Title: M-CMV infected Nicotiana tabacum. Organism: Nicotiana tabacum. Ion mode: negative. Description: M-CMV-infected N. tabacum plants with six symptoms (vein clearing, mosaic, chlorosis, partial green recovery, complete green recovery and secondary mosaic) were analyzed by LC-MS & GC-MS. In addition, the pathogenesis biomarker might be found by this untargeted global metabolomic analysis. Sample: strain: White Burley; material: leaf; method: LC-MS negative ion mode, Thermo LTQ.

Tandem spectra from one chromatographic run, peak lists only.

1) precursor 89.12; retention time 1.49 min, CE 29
75.92  1%, 88.77  100%

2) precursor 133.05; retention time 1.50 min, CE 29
114.84  1%, 132.96  100%

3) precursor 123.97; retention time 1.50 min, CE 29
61.66  100%, 79.05  14%, 79.69  71%, 91.91  6%, 103.82  6%, 104.87  23%, 105.86  6%, 123.81  29%

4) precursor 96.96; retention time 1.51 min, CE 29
52.66  3%, 96.84  100%

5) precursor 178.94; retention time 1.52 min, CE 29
86.80  7%, 88.83  27%, 100.57  9%, 106.56  6%, 112.81  6%, 117.00  4%, 118.75  31%, 124.86  4%, 130.84  12%, 132.91  70%, 134.71  100%, 142.84  40%, 148.83  7%, 160.72  86%

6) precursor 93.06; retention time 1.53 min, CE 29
91.77  3%, 92.80  100%

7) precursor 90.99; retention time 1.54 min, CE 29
58.89  1%, 71.90  1%, 72.94  1%, 89.11  1%, 90.84  100%

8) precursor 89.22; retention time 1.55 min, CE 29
87.95  11%, 88.75  100%

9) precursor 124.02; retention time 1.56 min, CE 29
61.72  88%, 79.51  100%, 91.99  4%, 92.77  3%, 103.91  8%, 104.83  24%, 123.78  37%

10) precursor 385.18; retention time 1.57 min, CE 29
223.04  100%

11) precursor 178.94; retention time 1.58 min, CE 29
86.69  10%, 88.66  39%, 100.86  7%, 106.64  12%, 112.82  8%, 116.73  4%, 118.86  43%, 124.86  4%, 130.88  14%, 133.05  69%, 134.20  12%, 134.89  78%, 142.83  60%, 148.96  20%, 150.09  3%, 158.98  4%, 160.90  100%, 179.04  4%

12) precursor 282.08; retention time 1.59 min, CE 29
132.98  3%, 149.87  100%, 151.00  7%
